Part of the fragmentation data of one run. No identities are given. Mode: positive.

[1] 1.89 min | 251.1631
>50%:
81.070,84.081,93.070,95.049,95.085,99.044,105.070,107.085,109.065,133.101,145.101,173.132,175.111,193.122,205.158,233.153
20-50%:
86.096,119.085,123.080,125.060,131.086,135.081,147.117,149.096,159.117,163.112,187.151,207.137

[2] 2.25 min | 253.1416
>50%:
84.081,95.049,95.085,97.065,99.044,107.085,109.065,123.080,135.080,209.119,253.145
20-50%:
81.070,85.066,91.054,93.070,105.070,109.101,121.065,125.060,133.101,141.055,149.096,177.094,195.101,211.075,213.923,219.101,235.137

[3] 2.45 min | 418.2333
>50%:
294.156,418.233
5-20%:
293.149,295.159
<5%:
166.086,193.097,257.128,275.138,276.145

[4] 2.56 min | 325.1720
>50%:
164.070,182.081
5-20%:
89.060,126.091,136.076,137.060,163.075,165.074,183.085
<5%:
55.055,83.086,95.049,97.065,99.044,107.085,109.065,123.080,125.096,133.065,133.086,135.080,139.075,149.096,151.075,167.070,307.151

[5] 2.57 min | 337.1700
>50%:
164.070,182.081
5-20%:
124.076,136.076,165.074,183.085

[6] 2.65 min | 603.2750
>50%:
245.069,263.080,415.164
20-50%:
416.167
5-20%:
180.102,181.049,227.058,246.073,264.083
<5%:
70.065,84.081,86.096,137.060,165.055,167.070,197.081,331.117,417.173

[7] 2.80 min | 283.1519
>50%:
283.151
20-50%:
71.049,107.049
5-20%:
81.070,84.081,93.070,95.049,95.085,97.065,99.044,107.085,109.065,109.101,111.080,119.086,121.101,123.081,125.096,127.112,155.107,161.096,163.112,168.077,181.122,199.097,240.138,247.133,265.144

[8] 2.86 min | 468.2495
>50%:
344.172
20-50%:
345.176,468.249
5-20%:
156.077,285.159,343.165
<5%:
110.071,271.143,286.162,346.178

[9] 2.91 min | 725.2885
>50%:
303.085,316.117
20-50%:
151.039,166.086,180.102,468.165,600.207
5-20%:
123.044,139.039,291.170,303.167,304.089,317.120,469.169,601.211
<5%:
73.029,124.076,147.044,152.042,163.039,165.055,167.090,181.050,193.050,285.075,298.105,328.117,407.204

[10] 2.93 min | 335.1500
>50%:
257.128,303.133
5-20%:
148.076,166.086,221.078,229.133,258.131,259.144,285.122,304.136
<5%:
99.044,124.076,126.091,138.091,207.113,210.112,214.123,273.159,286.126,335.147

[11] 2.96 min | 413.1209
>50%:
413.120
5-20%:
124.076,125.096
<5%:
71.049,81.070,84.081,85.065,86.097,93.070,95.049,95.085,97.065,99.044,107.049,107.086,109.066,121.103,123.081,125.060,126.092,127.077,127.113,133.102,149.096,167.072,209.118,289.123,290.101

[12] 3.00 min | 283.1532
>50%:
93.070,95.049,95.086,99.044,101.060,137.096,151.075,163.112,165.055,165.091,176.083,179.107,183.102,205.123,210.089,223.097,223.136,247.133,265.147,267.122,283.156
20-50%:
71.049,81.070,97.065,107.086,109.066,123.080,152.083

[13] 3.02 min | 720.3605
>50%:
472.208
20-50%:
473.213
5-20%:
89.060,180.102,283.143,325.154,343.165,720.360
<5%:
133.086,164.070,166.088,168.102,181.050,225.138,232.099,271.143,284.150,301.153,303.174,344.171,401.169,474.216,595.277,596.283,597.291

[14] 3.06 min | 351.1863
>50%:
164.070,182.081
5-20%:
124.076,136.076,165.074,183.085,226.053
<5%:
126.091

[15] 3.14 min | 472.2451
>50%:
180.102
20-50%:
303.169,347.160
5-20%:
124.076,168.065,181.105,304.173,348.163
<5%:
472.244

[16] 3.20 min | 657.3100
>50%:
181.050
20-50%:
182.081
5-20%:
107.049,124.076,126.091,164.071,166.086,180.102,199.060,301.154,303.174
<5%:
70.065,133.065,137.062,138.092,155.070,181.027,183.087,187.112,193.134,194.082,280.086,289.154,305.154,335.160,343.109,456.223,516.246

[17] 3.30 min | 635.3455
>50%:
387.191
20-50%:
299.138,464.218,466.233
5-20%:
139.076,180.102,301.153,343.171,346.191,348.207,357.144,358.152,359.159,388.194,406.213,465.224,510.262,511.269,512.277,513.283,589.301,591.317
<5%:
121.065,126.091,166.086,333.181,467.239,590.306

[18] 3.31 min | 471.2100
>50%:
345.144
20-50%:
346.148
5-20%:
180.102,347.151
<5%:
124.076,166.050,166.086,227.090

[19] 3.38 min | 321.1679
>50%:
321.166
5-20%:
81.070,83.086,93.070,95.049,95.086,97.065,99.044,107.086,109.065,119.086,123.080,124.076,125.096,126.091,135.081,138.091,289.153
<5%:
71.049,85.065,109.101,127.112,145.101,149.098,150.057,166.086,180.102,303.165

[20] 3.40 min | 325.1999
>50%:
81.070,83.049,83.086,93.070,95.085,99.044,107.086,109.065,109.101,111.081,119.086,121.101,123.080,125.096,126.091,156.011,165.091,183.102,273.153,291.163,325.204
20-50%:
71.049,135.081,137.096,139.076,153.091,289.184,309.173

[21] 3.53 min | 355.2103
>50%:
59.050,81.070,83.086,93.070,95.086,99.044,107.086,109.066,109.101,111.081,121.101,123.081,125.098,133.101,135.081,139.076,149.096,151.075,153.093,165.091,267.101
20-50%:
71.049,95.049,105.071,127.113,155.107,167.107,321.175

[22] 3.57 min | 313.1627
>50%:
313.161
20-50%:
81.070,95.085,109.065,125.096
5-20%:
67.054,69.070,79.054,83.086,93.070,97.065,99.044,99.080,107.085,109.101,121.101,123.081,124.076,125.060,126.091,133.101,135.117,153.091,189.115,209.117,277.183,279.163,294.212

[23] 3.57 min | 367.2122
>50%:
367.215
5-20%:
55.055,81.070,83.086,93.070,95.085,97.065,99.044,99.080,107.085,109.065,109.101,111.080,121.101,123.081,124.076,125.060,125.098,126.091,133.101,135.080,137.096,145.101,161.096,163.112,165.091,166.088,349.205

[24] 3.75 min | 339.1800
>50%:
81.070,83.086,93.070,95.085,99.044,107.085,109.065,109.101,119.086,121.101,123.080,125.096,126.091,133.101,135.080,151.114,153.091,166.086,262.107,305.179,323.133,339.182
20-50%:
55.055,71.049,95.049,99.080,125.060,151.076

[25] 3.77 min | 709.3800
>50%:
276.122,292.117
20-50%:
277.125,301.153,361.284,379.295
5-20%:
72.081,124.076,126.091,145.086,166.086,180.104,216.102,232.096,250.111,264.122,274.106,293.120,294.133,302.157,303.169,344.172,344.258,362.286,380.299,399.192,417.210,566.285

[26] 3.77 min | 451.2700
>50%:
451.274
5-20%:
55.055,67.054,81.070,83.086,85.065,93.070,95.085,99.044,107.085,109.065,109.101,121.101,123.042,123.080,124.076,125.096,126.092,135.080,145.101,165.091,166.086,235.094,251.124,309.165,335.182,406.306,433.261

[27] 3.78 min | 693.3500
>50%:
262.107,301.153
20-50%:
278.101,385.175
5-20%:
124.076,126.091,166.086,180.102,216.103,232.096,250.111,263.109,280.117,302.157,303.170,343.170,381.180,386.186,403.187,425.171,426.181,468.162,550.267
<5%:
81.071,83.086,276.126,315.136,447.355

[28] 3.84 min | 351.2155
>50%:
351.219
5-20%:
81.070,83.086,93.070,95.049,95.085,97.065,99.044,105.070,107.086,109.065,109.101,111.080,119.085,121.101,123.080,124.076,125.096,126.091,133.101,137.096,149.096,165.093,209.117,289.078,315.199,330.076,333.210

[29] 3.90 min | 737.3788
>50%:
322.128
20-50%:
304.122,320.112
5-20%:
81.034,124.076,126.092,166.089,168.102,180.102,204.102,276.127,286.107,292.118,301.153,302.103,303.175,304.158,305.125,320.150,321.120,323.130,343.165,344.171,401.177,427.194,429.209,445.195,447.213

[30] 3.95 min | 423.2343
>50%:
423.239
20-50%:
81.070,93.070,95.085,99.044,107.085,109.066,109.101,119.086,123.080,125.096,126.092,211.094,235.130
5-20%:
55.055,71.049,83.086,85.065,95.049,97.065,105.070,121.101,125.060,127.077,133.101,135.080,165.091,265.145

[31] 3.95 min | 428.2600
>50%:
59.050,81.070,83.085,93.070,95.085,99.044,107.085,109.101,119.086,121.101,123.080,125.096,133.101,149.096,163.112,183.102,227.131,303.169,393.224,428.258
20-50%:
71.049,127.075,137.096,147.117,153.091,165.091,243.150,375.222

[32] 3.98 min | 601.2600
>50%:
299.138
20-50%:
300.141,301.153,303.133
5-20%:
95.085,107.087,123.080,125.096,180.104,243.117,255.153,285.122,289.153,345.144,420.191
<5%:
59.050,81.070,83.086,93.071,99.045,109.066,109.102,111.082,139.077,227.131,271.147,299.106,304.141

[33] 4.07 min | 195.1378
>50%:
57.070,67.054,81.070,93.070,95.085,107.086,109.101,113.964,149.132,195.141
20-50%:
69.070,79.054,83.086,91.054,109.959,111.080,121.101,125.096,131.086,131.974,133.103,135.081,135.117,139.075,149.962,159.117,167.143,172.978

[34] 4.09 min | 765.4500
>50%:
301.153,303.169,332.185
5-20%:
81.033,124.077,126.092,166.088,180.102,302.156,304.172,320.185,322.201,332.147,333.188,344.178,348.180,350.196
<5%:
55.055,81.071,177.057,290.179,314.179,330.174,343.171,349.189,455.262,457.279,622.358

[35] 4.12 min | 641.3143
>50%:
301.153
20-50%:
224.128,302.157
5-20%:
125.096,126.092,164.107,166.088,177.055,180.102,206.117,303.168,349.212,431.182
<5%:
55.055,81.071,83.086,93.071,95.086,107.087,124.077,137.061,167.072,181.052,222.115,227.130,350.220,413.178,432.192

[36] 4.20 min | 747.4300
>50%:
301.153,303.169,332.185
5-20%:
177.055,180.102,302.157,304.173,333.194,622.348
<5%:
81.034,124.076,137.061,145.028,166.088,303.120,314.179,332.148,455.252,623.365

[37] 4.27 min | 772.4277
>50%:
180.102,357.180
20-50%:
303.169,358.186,482.265
5-20%:
124.076,181.105,304.172,345.180,483.268
<5%:
359.190,647.345

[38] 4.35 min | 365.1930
>50%:
365.192
5-20%:
55.055,67.055,81.070,83.086,93.070,95.086,99.044,107.085,109.103,111.080,119.086,121.101,123.081,125.096,127.113,149.096
<5%:
69.071,71.086,95.050,99.082,109.066,133.103,135.082,135.119,147.119,165.093,347.226

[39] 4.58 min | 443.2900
>50%:
443.290
20-50%:
59.050,81.070,93.070,95.085,99.044,107.085,109.101,125.096,133.101,151.075,230.121,293.210
5-20%:
71.049,83.049,83.086,95.049,97.065,99.080,105.070,111.080,119.086,121.101,123.080,125.060,147.117,149.096,255.211

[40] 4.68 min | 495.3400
>50%:
81.070,85.065,93.070,95.085,99.044,99.080,107.086,109.065,109.101,121.101,125.096,133.103,145.101,156.077
20-50%:
67.054,69.070,71.049,83.086,105.071,119.086,123.080,135.081,137.060,147.117,149.096,151.112,165.093,447.347

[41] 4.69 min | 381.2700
>50%:
69.070,81.070,93.070,95.085,99.044,99.081,107.085,109.101,119.086,121.101,123.080,125.096,133.101,135.117,147.117
20-50%:
71.086,85.066,97.102,105.070,109.065,111.080,127.112,131.087,145.103,149.098,159.119,163.114,165.093

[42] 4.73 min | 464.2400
>50%:
67.054,79.054,81.070,88.039,91.054,93.070,95.086,97.101,105.070,107.086,109.101,119.085,121.101,125.096,130.050,133.101,138.022,145.101,149.096,162.021,208.028
20-50%:
69.070,99.044,131.086,135.117,148.060,159.117,447.354

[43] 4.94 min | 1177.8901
>50%:
357.278
20-50%:
358.281
5-20%:
339.268,375.289
<5%:
135.117,149.132,161.132,175.148,189.164,195.138,215.179,221.153,229.195,243.210,247.169,321.257,340.271

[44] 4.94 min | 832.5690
>50%:
299.257
20-50%:
62.060,300.260,422.266,440.277
5-20%:
268.263,441.281
<5%:
57.070,71.086,81.070,83.086,95.085,97.101,109.101,155.010,216.063,379.223,423.270

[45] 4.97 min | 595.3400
>50%:
595.346
20-50%:
125.096,345.179
5-20%:
55.055,67.054,81.070,83.085,84.081,93.070,95.049,95.085,97.101,99.044,107.086,109.101,119.086,121.101,123.081,133.101,135.081,163.114,180.102,209.116,211.094,227.127,351.221,407.242,470.263

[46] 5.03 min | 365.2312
>50%:
365.229
5-20%:
71.086,81.070,93.070,95.085,99.080,107.085,109.065,109.101,119.085,121.101,123.080,125.096,133.102,135.081,209.117,249.146
<5%:
69.070,83.086,85.065,95.049,99.044,127.112,135.117,147.117,151.112,267.163,347.227

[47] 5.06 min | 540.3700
>50%:
81.070,93.070,95.085,97.101,107.085,109.101,125.096,143.107,166.088,182.081
20-50%:
59.050,67.054,83.086,99.044,99.080,111.080,119.086,120.081,121.101,127.112,133.101,135.117,145.101,147.117,149.096,151.112,153.091,155.109

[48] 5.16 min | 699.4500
>50%:
699.445
20-50%:
81.070,89.060,93.070,95.085,107.086,109.101,125.096,227.127
5-20%:
59.050,67.054,83.049,83.086,85.065,97.065,97.101,99.044,99.080,109.065,111.080,121.101,123.081,127.112,133.086,133.103,143.107,149.096,447.349

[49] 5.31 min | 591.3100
>50%:
180.102,301.154
20-50%:
303.169
5-20%:
124.076,181.105,299.138,302.157,466.233,467.237
<5%:
89.060,273.159,300.141,304.172

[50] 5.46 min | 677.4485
>50%:
677.446
20-50%:
81.070,95.085,107.085,109.101,125.096
5-20%:
67.055,71.086,83.086,89.060,93.070,97.101,99.081,105.071,119.087,121.101,133.103,135.082,135.118,147.117,149.098,151.113,153.093,167.106,227.131,269.153,447.349,619.437

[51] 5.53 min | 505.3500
>50%:
505.356
20-50%:
81.070
5-20%:
57.070,67.055,69.070,71.086,83.086,93.070,95.085,97.065,97.101,107.085,109.101,121.101,123.024,123.117,125.096,127.112,133.101,135.117,136.052,147.117,149.096,161.096,189.091,207.101,283.187,447.350

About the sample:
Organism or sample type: Homo sapiens
Instrument: Q Exactive
Study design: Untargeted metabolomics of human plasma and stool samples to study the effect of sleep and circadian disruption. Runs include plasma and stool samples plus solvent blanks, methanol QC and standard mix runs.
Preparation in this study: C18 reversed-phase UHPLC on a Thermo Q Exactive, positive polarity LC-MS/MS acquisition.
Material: feces
Method: C18 RP-UHPLC, positive mode, Q Exactive
Project: ONR HumanStudy
Keywords: Sleep
